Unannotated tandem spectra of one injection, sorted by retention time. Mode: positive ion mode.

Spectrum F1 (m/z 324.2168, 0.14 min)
149.0196  100
279.1505  90
205.0805  41
289.1637  16
279.0866  10
307.2047  8
289.2122  8
201.0439  4
88.1082  4
307.1589  4
307.1114  3
223.1078  3

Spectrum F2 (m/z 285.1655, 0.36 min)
179.0356  100
177.0376  76
71.0366  33
88.0613  26
153.0354  22
201.1160  15
267.1848  12
152.0545  8
73.0328  7
155.0251  7
142.0808  7
136.0105  6
90.0565  6
156.0698  6
243.1267  6
110.0687  5
268.1091  4
268.1530  4
105.0877  4
153.0569  4
267.1512  4
184.0965  3

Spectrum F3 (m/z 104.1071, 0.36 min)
104.1048  100
60.0815  36
58.0657  25
59.0736  2

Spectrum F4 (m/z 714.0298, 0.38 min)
292.8750  100
294.8726  69
112.8972  43
270.8297  35
316.9227  33
615.8142  32
533.8192  30
136.9392  27
268.8313  25
114.8925  23
218.9427  21
293.8810  21
474.8605  21
234.9153  21
615.8792  20
532.8150  19
332.8901  18
450.8163  17
451.8163  17
295.8750  16
308.8562  16
300.9438  16

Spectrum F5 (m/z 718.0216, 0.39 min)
292.8770  100
316.9216  73
294.8746  62
136.9396  56
234.9148  50
332.8917  46
112.8969  37
619.8688  37
218.9421  30
300.9460  28
310.8484  23
270.8321  22
546.8005  22
114.8907  21
488.8348  19
272.8271  18
496.8938  18
308.8526  16
448.8282  15
521.8679  15
537.9850  15
373.9769  15

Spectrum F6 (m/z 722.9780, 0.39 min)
542.7162  100
294.8727  98
526.7378  90
292.8759  85
624.7215  79
270.8293  66
444.7412  51
316.9225  51
624.8944  45
564.7596  44
136.9388  43
332.8963  40
234.9169  38
442.7382  35
112.8948  33
468.7833  29
466.7888  29
114.8922  28
428.7689  27
272.8265  27
526.9200  26
308.8497  26

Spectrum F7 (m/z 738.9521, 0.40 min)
542.7137  100
294.8708  84
640.6960  76
292.8742  64
444.7338  50
558.6882  49
640.8638  43
234.9168  39
286.8029  36
558.8546  35
332.8931  33
310.8469  32
136.9409  29
308.8527  29
316.9209  28
114.8926  27
270.8266  25
112.8962  25
296.8685  23
442.7376  22
466.7858  22
460.8779  21

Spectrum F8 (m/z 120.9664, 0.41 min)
120.9669  100
61.0665  12
79.9894  12
79.9962  4
103.0960  3
65.0387  2
75.0643  1
103.1153  1
60.0769  1

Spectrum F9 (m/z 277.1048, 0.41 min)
277.1049  100
112.8959  71
136.9395  4

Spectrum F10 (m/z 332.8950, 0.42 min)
136.9403  100
234.9178  75
332.8951  32

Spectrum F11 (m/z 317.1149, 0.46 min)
136.9404  100
317.1169  59
218.9441  51
234.9179  22

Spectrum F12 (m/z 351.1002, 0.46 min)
351.1003  100
268.8314  8
268.9941  7
112.8938  6
253.1214  5
334.2098  4
136.9365  4
291.0671  4
253.0856  3
269.1106  3
269.1460  3
252.8524  2
150.0419  2
292.2011  2
186.9984  2
291.0914  2
138.9320  2
59.0614  2
186.8277  2
264.1577  1
293.2169  1
104.9916  1

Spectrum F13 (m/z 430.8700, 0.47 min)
234.9182  100
332.8962  93
136.9401  73
430.8725  26
328.1498  19
342.1792  10
313.1353  6
341.1734  5
326.1504  5
327.1510  5
401.1752  5
343.1671  4
297.1125  4
329.1580  4
299.1224  4
372.1494  4
402.1932  4
386.1761  4
342.1620  4
270.0974  3
251.0373  3
283.1097  3

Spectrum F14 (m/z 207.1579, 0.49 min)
149.0601  100
121.0290  90
207.1587  89
73.0667  59
131.1106  27
189.0954  19
59.0516  17
65.0406  11
189.1337  10
138.9371  7
117.1024  6
165.9609  5
151.0973  5
121.0646  4
93.0349  4
135.0458  3

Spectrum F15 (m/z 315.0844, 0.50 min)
315.0863  100
257.2326  3
136.9458  3
233.0803  3
297.2397  2
280.1935  2
280.2361  2
117.0521  2
206.0923  2
257.2151  2
242.0715  2
237.1512  2
58.0669  2
59.0659  1
297.1963  1
133.1031  1
233.1201  1
127.0905  1
88.1153  1
95.0855  1
280.2172  1
123.1193  1

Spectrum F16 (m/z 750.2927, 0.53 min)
364.1201  100
425.1353  27
750.2919  22

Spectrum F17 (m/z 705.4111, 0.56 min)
414.2165  100
705.4197  43
427.1378  23
318.3017  17
319.3023  12
426.1375  11
330.1573  8
425.1381  8
415.2264  3

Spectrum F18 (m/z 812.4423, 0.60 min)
425.1375  100
426.1415  96
398.2424  58
414.2122  3
435.3314  3

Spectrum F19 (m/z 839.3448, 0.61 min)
453.1686  100
425.1370  28
839.3445  22
464.3687  18
463.3645  15

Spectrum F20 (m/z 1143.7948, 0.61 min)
768.5419  100
393.2874  95
376.2602  61
751.5165  32
1143.7986  30

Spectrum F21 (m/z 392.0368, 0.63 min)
376.2605  100
375.2455  48
149.0208  44
150.0270  10
318.3071  9
168.0334  5
167.0372  5
320.9079  3

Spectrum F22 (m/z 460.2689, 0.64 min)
460.2683  100
415.2130  36
119.0841  20
135.0798  7
281.1361  3
443.2102  2
295.1228  2
107.0849  2
147.0680  1
397.2074  1

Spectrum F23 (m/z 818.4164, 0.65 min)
415.2144  100
432.2358  67
818.4167  39
387.1785  23
404.2065  11
119.0852  11
633.5687  9
281.1373  8
135.0830  3
267.1265  3

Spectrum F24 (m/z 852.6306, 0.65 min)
477.3804  100
437.1940  15
438.1970  15
852.6315  11
102.1255  3

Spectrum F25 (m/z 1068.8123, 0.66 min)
318.2994  100
693.5544  56
1068.8019  19

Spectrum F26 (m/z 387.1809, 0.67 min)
387.1837  100
105.0696  57
121.0643  14
267.1231  6
331.1350  6
281.0947  3
119.0470  3
129.0555  3
147.0640  3
175.0153  3
77.0411  2
93.0689  2
355.2740  2
281.1143  2

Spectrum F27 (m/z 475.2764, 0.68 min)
475.2715  100
376.2608  44
59.0617  8
416.2175  5
100.1118  4
415.2111  2
60.0653  2
302.1869  2
119.0841  2
458.2150  1

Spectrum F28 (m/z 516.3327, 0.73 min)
516.3290  100
102.1281  30
101.0718  3
417.2183  2
101.1095  1
415.2250  1
119.0856  1
60.0819  1
416.2221  1
416.2074  1
186.1888  1
499.2551  1

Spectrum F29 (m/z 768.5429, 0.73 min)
376.2605  100
393.2871  66
768.5396  35
751.5165  12

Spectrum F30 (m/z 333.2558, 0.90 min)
333.2530  100
277.1907  9
259.1778  6
208.0337  4
282.0515  4
315.2476  4
149.0600  4
250.1762  3
316.2511  3
192.1850  3
223.0626  2
273.0937  2
249.1936  2
136.1190  2
195.0610  2
224.0735  2
298.2452  2
220.1759  2
59.0602  2
150.0627  2
166.1176  2
193.1297  2

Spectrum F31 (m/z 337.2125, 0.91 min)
59.0628  100
279.0956  11
250.2228  3

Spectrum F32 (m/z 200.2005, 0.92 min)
98.9754  100
200.1993  79
139.9998  19
159.0311  17
54.9871  10
158.9968  9
60.0473  5
71.9537  3
70.0688  3

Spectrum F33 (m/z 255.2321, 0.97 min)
149.0630  100
105.0717  78
219.2069  73
121.0995  72
238.1923  67
237.2370  67
219.0796  65
141.1323  52
237.1033  50
191.0856  45
107.0832  45
81.0667  39
91.0565  31
149.1405  27
99.0605  22
209.1292  16
154.0875  14
127.1271  12
84.0800  10
70.0331  9

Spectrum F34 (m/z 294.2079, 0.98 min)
221.1170  100
294.2089  68
161.0946  66
203.1008  36
277.1765  25
179.1055  18
277.2352  16
165.0536  12
277.2162  10
57.0726  9
185.1009  7
182.0821  6
175.1107  6
259.1619  6
133.0998  6
259.1262  5
259.2023  5
235.1654  5
151.0930  5

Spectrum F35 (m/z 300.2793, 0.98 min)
300.2770  100
140.1412  19
58.0674  14
235.1617  11
263.7325  7
283.2303  6
209.1502  5
283.1700  4
265.2148  4
282.3120  4
261.1831  3
282.2564  2
283.1872  2
247.2030  2
265.1873  2
187.0104  2
275.2004  2
123.1123  2
282.2412  1
247.1549  1
282.2942  1
282.3338  1

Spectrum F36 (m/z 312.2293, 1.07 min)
312.2330  100
294.2755  25
267.1649  18
295.2182  10
295.1732  8
221.1182  7
277.2188  5
189.0938  5
98.9813  5
149.0173  5
295.1977  4
294.2471  4
126.1324  4
70.0670  3
277.1758  3
270.1547  3
270.2684  3
267.1818  3
145.1041  3
252.2299  3
121.0626  3
147.0874  2

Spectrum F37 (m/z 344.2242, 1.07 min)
327.0786  100
327.0074  15
295.2290  12
327.1754  9
98.9854  6
309.2734  6
250.9933  5
174.9915  5
327.2554  5
228.0970  4
251.0443  4
233.0385  4
327.1977  3
164.0803  3

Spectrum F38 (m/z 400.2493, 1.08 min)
88.1124  100
300.1694  12
365.3068  12
299.1671  11
351.2614  9
341.0934  9
333.2509  9
199.0714  9
275.2808  8
383.2782  7
382.2964  6
200.0750  5
264.2569  4
115.0786  4
88.0747  4

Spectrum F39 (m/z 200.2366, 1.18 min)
200.2373  100
98.9752  78
140.0012  17
158.9963  9
159.0406  5
57.0719  5
159.0297  3
165.0870  3
54.9917  3
71.9506  3
141.0582  2

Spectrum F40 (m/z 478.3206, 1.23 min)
478.3156  100
337.2743  65
200.2372  38
88.1121  8
461.2882  4
306.2794  2

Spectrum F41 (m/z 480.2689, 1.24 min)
339.2553  100
308.2951  8
471.8242  6

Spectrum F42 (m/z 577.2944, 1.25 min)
577.2863  100
534.2295  7
436.2800  7
59.0605  6
480.1839  6
560.3834  6
414.2730  5
299.3198  5
284.2403  4
299.2783  3
517.1896  2
497.4292  2
277.2225  2
133.0896  1
525.8943  1
472.2035  1
448.2689  1
542.4018  1
517.2249  1

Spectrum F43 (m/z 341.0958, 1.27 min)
341.0927  100
323.2223  14
229.0463  9
59.0597  8
123.1182  7
181.0608  6
296.9613  6
324.2597  4
239.2129  3
229.0306  3
184.1161  3
113.0643  2
268.2041  2
258.9740  2
212.1590  2
204.1785  2
189.1167  1
167.0811  1
163.1004  1
83.0864  1
71.0872  1

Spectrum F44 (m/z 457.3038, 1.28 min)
457.3077  100
440.2773  16
229.1203  14
59.0623  13
88.1163  9
180.9825  5
59.0668  3
88.1093  2

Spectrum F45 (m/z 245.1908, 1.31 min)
245.1890  100
135.0795  63
107.0511  36
133.0644  35
161.0939  28
175.1110  24
189.1222  20
203.1405  19
147.0773  16
149.0955  11
121.0594  6
91.0552  5
59.0658  5
105.0686  4
131.0507  3
128.0674  3
81.0740  3
115.0533  3
123.1168  3
143.9968  3
132.0520  3
228.1220  2

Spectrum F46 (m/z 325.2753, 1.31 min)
161.0990  100
307.2700  82
88.1132  51
121.0333  47
133.0636  40
149.0623  39
204.1734  39
149.0220  38
150.0266  33
203.1043  33
280.1148  26
238.1689  24
280.1490  20
280.1656  20
122.1023  17
149.1361  17
175.1083  15
167.1453  15
164.9192  15
151.0734  14
265.1563  13
111.0810  12

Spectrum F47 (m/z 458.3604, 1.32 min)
458.3561  100
441.3190  44
315.1830  27
121.0656  19
59.0626  17
88.1099  12
133.0826  8
449.8033  7
409.2843  6
71.0881  5
153.0157  2

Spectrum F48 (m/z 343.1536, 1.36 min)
302.1456  100
308.2737  29
325.3042  27
301.1346  22
326.2680  18
343.1566  18
163.0728  14
88.1138  12
308.2565  11
327.0929  9
326.1593  9
325.2461  7
105.0317  6
242.1071  6
59.0628  6
127.1107  6
116.0512  5
326.2434  5
326.2829  5
140.0741  4
152.1118  3
148.1154  3

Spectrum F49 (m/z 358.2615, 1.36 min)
341.0934  100
309.2060  77
281.2090  39
358.2578  34
285.2372  21
253.1465  19
256.9605  16
323.2924  15
221.1156  14
165.0539  10
193.1204  10
341.2872  10
229.0393  9
341.2673  8
309.2508  8
115.0396  7
256.9795  6
228.0944  6
284.2332  6
249.1832  6
277.1792  6
175.1085  6

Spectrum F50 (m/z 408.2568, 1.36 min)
149.0241  100
408.2596  97
391.1212  68
391.2803  47
391.2943  38
172.1141  34
209.0304  33
195.1192  32
88.1121  31
167.0342  30
391.3358  25
208.0188  22
299.0724  18
225.0514  15
299.0917  13
279.1666  13
224.0589  11
207.0372  11
151.0439  9
225.0689  8
149.0461  6
348.2904  5

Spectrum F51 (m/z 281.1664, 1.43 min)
151.0280  100
150.0266  83
149.0231  57
281.1642  26
207.0905  25
206.0917  8
205.0857  7
121.0281  6
122.0308  4
123.0324  4

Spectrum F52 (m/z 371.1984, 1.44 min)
371.2002  100
59.0620  72
353.2962  35
172.1128  20
285.2365  19
286.2445  14
129.0565  14
354.3810  13
88.1143  12
228.1350  12
268.2722  11
173.1235  9
268.9720  8
242.1460  8
336.3076  6
312.3340  6
59.0833  4
101.0640  3
314.2740  3
256.2260  3
251.1924  3

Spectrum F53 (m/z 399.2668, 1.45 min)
399.2688  100
296.2947  49
317.1151  28
59.0614  13
88.1143  5
256.9660  5
338.9756  4
339.1588  4
299.1639  4
382.2304  3
199.0695  3
381.3236  2
381.2946  2
312.2892  2
256.9497  2
381.3146  2
175.0093  2

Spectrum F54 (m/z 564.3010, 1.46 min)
547.2664  100
564.3038  56
119.0849  24
133.0640  5
413.1965  5

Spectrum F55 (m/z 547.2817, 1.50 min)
547.2795  100
530.3747  17
184.0718  11
59.0642  10
530.3944  8
292.2402  6
404.2288  5
133.0834  3
247.2110  3
291.2242  2
404.2518  2
403.2339  2
177.1103  2
89.0585  2
529.3701  2
336.2925  1
529.3940  1
222.1475  1
147.0789  1
317.2516  1
119.0830  1
124.9950  1

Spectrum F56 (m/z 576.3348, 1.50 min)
576.3375  100
518.3242  23
88.1129  21
459.2442  20
496.4112  17
496.4379  17
479.3859  16
518.3467  11
133.0890  7
516.2563  6
479.2005  6
313.2799  5
496.4638  5
518.3021  5
283.1667  3
89.0629  3
298.2656  2
280.1594  2
279.1893  2
177.1095  2
479.4184  1
205.0913  1

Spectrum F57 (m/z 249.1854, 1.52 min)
249.1875  100
151.0781  16
165.1175  15
179.1015  9
107.0480  7
165.0832  7
121.0623  7
123.0463  6
164.1262  6
136.0857  6
166.1324  6
164.1105  5
135.0929  4
177.1308  4
165.1023  4
109.0478  3
57.0704  3
161.1051  2
108.0501  2
147.0791  2
135.0765  2
231.1818  1

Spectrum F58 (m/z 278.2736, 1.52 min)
149.0226  100
261.2425  35
205.0842  27
98.9749  16
158.0086  12
261.1985  5
85.0986  5
162.1368  5
121.0851  5
121.0244  4
107.0666  3

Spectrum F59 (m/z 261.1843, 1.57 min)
261.1852  100
149.0592  70
121.0271  43
191.1046  15
177.0898  10
98.9746  10
203.1437  9
243.1824  8
173.0899  6
160.0380  5
145.0682  5
163.1237  5
140.0068  5
135.0774  4
205.1211  4
175.1115  3
244.1687  3
97.1005  3
204.1501  3
158.9995  3
93.0325  2
131.0889  2

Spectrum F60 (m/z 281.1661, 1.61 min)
151.0275  100
150.0259  79
149.0227  56
281.1647  28
207.0903  21
123.0336  7
206.0861  7
205.0903  6
122.0336  5
263.2358  4
121.0312  4

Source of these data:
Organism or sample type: Mus musculus
Strain: C57BL/6
Treatment: control diet
Time: 16 weeks of age
Material: dorsal root ganglia
Dataset: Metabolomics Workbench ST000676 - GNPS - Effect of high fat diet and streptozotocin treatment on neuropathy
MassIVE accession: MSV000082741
